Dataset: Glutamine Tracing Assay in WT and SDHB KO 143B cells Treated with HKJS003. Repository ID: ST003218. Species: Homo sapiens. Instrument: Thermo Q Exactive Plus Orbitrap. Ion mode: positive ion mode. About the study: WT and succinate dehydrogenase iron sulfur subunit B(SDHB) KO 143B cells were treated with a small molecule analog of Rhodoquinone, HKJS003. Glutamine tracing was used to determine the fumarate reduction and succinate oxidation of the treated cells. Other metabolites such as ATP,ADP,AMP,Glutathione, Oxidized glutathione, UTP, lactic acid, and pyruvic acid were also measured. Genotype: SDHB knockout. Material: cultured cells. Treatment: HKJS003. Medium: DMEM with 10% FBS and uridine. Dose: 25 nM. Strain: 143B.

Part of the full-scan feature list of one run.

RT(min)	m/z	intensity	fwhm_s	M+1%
10.23	306.095	5.3e5	12	8
10.23	225.016	5.2e5	12	-
10.25	283.019	1.0e6	13	7
10.25	305.098	8.9e5	12	8
10.25	350.156	7.5e5	12	15
10.28	122.072	9.1e5	33	8
10.30	265.112	2.7e6	33	13
10.33	111.092	8.4e5	19	-
10.40	74.097	1.9e7	19	0
10.45	397.165	7.8e5	28	19
10.50	111.092	8.6e5	19	-
10.57	203.150	1.6e6	19	9
10.57	142.948	4.8e5	31	-
10.59	242.642	7.6e5	17	23
10.64	88.076	3.9e6	28	-
10.64	113.108	2.4e6	152	-
10.64	139.123	1.5e6	12	-
10.64	72.081	1.0e6	49	-
10.69	111.092	8.7e5	6	-
10.76	75.101	7.2e5	13	-
10.79	624.190	7.1e5	12	56
10.79	623.194	5.4e5	13	-
10.81	88.076	3.6e6	6	-
10.81	618.177	1.2e6	12	-
10.81	619.174	1.2e6	12	45
10.81	613.160	6.9e5	12	63
10.88	111.092	7.8e5	15	-
10.88	249.072	6.5e5	12	10
10.96	88.076	4.1e6	12	-
10.96	139.123	1.5e6	20	-
10.96	484.976	9.6e5	13	12
10.96	502.003	6.3e5	15	11
10.98	74.097	1.9e7	23	-
10.98	90.092	7.5e5	100	-
10.98	123.041	5.8e5	57	-
11.03	111.092	7.9e5	7	-
11.22	100.113	7.0e5	406	-
11.25	133.097	1.0e6	6	-
11.27	74.097	1.8e7	6	-
11.30	88.076	4.1e6	26	-
11.30	189.160	1.8e6	16	9
11.30	139.123	1.3e6	9	-
11.37	74.097	1.9e7	16	0
11.37	123.041	5.9e5	9	-
11.42	116.071	2.5e6	20	6
11.42	133.097	2.2e6	16	6
11.42	115.087	6.7e5	16	8
11.44	115.087	6.5e5	16	8
11.47	139.123	1.5e6	67	-
11.47	111.092	9.0e5	68	-
11.54	123.041	6.3e5	12	-
11.59	372.035	5.1e5	61	-
11.63	74.097	2.0e7	15	-
11.68	369.250	5.6e5	22	17
11.71	161.129	1.8e6	20	9
11.71	144.102	9.0e5	20	8
11.85	88.076	4.2e6	26	-
11.90	74.097	1.9e7	25	-
12.24	123.041	7.0e5	45	-
12.29	74.061	5.4e5	52	-
12.31	111.092	7.9e5	7	-
12.34	84.081	2.7e6	7	-
12.36	72.081	1.1e6	112	-
12.36	146.165	1.0e6	28	-
12.38	111.092	7.4e5	4	-
12.38	191.077	5.3e5	23	7
12.43	147.113	1.5e7	17	0
12.43	130.086	8.9e6	17	6
12.43	84.081	3.5e6	6	5
12.43	148.116	1.1e6	16	6
12.43	90.092	8.0e5	74	-
12.43	114.092	6.4e5	72	-
12.43	129.103	5.0e5	19	10
12.46	191.103	7.4e5	20	8
12.53	88.076	4.5e6	14	-
12.53	322.077	1.6e6	13	10
12.53	344.059	1.2e6	12	12
12.55	74.097	2.0e7	16	0
12.55	246.181	2.2e6	17	12
12.65	130.159	5.9e6	245	-
12.65	100.113	6.5e5	10	-
12.67	90.092	8.6e5	22	-
12.70	137.071	8.8e7	27	7
12.70	139.123	1.2e6	19	-
12.70	75.100	1.0e6	35	-
12.70	138.068	6.3e5	22	-
12.72	90.092	7.7e5	9	-
12.74	137.075	4.8e5	26	11
12.77	88.076	4.6e6	17	-
12.77	113.108	2.2e6	6	-
12.79	74.097	1.8e7	7	-
12.79	137.077	7.1e5	27	7
12.79	137.067	6.9e5	19	-
12.84	114.092	6.1e5	17	-
12.94	175.119	1.9e7	22	6
12.94	146.165	8.3e5	7	-
12.96	88.076	4.5e6	9	-
12.99	74.097	2.3e7	14	5
13.01	197.101	5.3e5	20	8
13.03	74.097	2.0e7	12	-
13.03	88.076	4.5e6	13	-
13.15	90.092	9.5e5	54	-
13.15	146.165	8.8e5	33	-
13.18	123.041	7.8e5	71	-
13.20	72.081	1.1e6	74	-
13.23	111.092	8.3e5	56	-
13.30	74.097	2.0e7	12	-
13.40	88.076	4.5e6	13	-
13.52	74.097	2.0e7	6	-
13.59	111.092	7.9e5	25	-
13.66	74.097	2.1e7	12	-
13.66	88.076	4.6e6	17	-
13.76	74.097	2.1e7	9	-
13.86	88.076	4.5e6	6	-
13.88	123.041	7.9e5	9	-
13.90	74.097	2.2e7	9	-
13.98	90.092	9.8e5	16	-
13.98	123.041	7.6e5	6	-
14.00	146.165	8.6e5	125	-
14.00	128.954	6.2e5	84	-
14.07	72.081	1.1e6	26	-
14.07	100.113	7.1e5	101	-
14.10	128.954	6.5e5	9	-
14.12	74.097	1.9e7	9	-
14.12	123.041	8.0e5	23	-
14.22	74.097	2.2e7	29	0
14.22	90.092	9.5e5	23	-
14.24	88.076	4.8e6	36	-
14.27	111.092	7.9e5	22	-
14.51	72.081	1.1e6	29	-
14.51	111.092	7.3e5	12	-
14.56	88.076	4.7e6	20	-
14.58	123.041	8.6e5	54	-
14.73	90.092	9.2e5	19	-
14.75	74.097	2.2e7	20	-
14.75	88.076	5.1e6	10	-
14.75	128.954	6.7e5	25	-
14.80	100.113	7.0e5	25	-
14.82	88.076	4.7e6	25	-
14.82	72.081	1.2e6	16	-
14.97	111.092	7.8e5	10	-
14.99	74.097	2.0e7	9	-
15.04	111.092	8.0e5	7	-
15.06	90.092	9.4e5	9	-
15.06	74.061	4.7e5	39	-
15.26	111.092	8.1e5	26	-
15.31	74.097	2.2e7	20	-
15.31	90.092	9.4e5	13	-
15.33	88.076	4.7e6	4	-
15.33	158.165	1.5e6	71	-
15.43	123.041	7.4e5	12	-
15.48	88.076	5.0e6	25	-
15.69	111.092	7.5e5	12	-
15.74	74.097	2.2e7	7	-
15.74	90.092	1.0e6	38	-
15.84	123.041	8.2e5	29	-
15.89	111.092	7.8e5	13	-
15.91	72.081	1.2e6	62	-
15.94	74.097	2.1e7	7	-
15.98	74.097	2.1e7	6	-
16.13	88.076	5.1e6	12	-
16.15	90.092	1.1e6	13	-
16.32	74.097	2.3e7	15	-
16.32	88.076	5.1e6	20	-
16.32	128.954	9.1e5	89	-
16.35	90.092	1.0e6	7	-
16.44	74.097	2.0e7	4	-
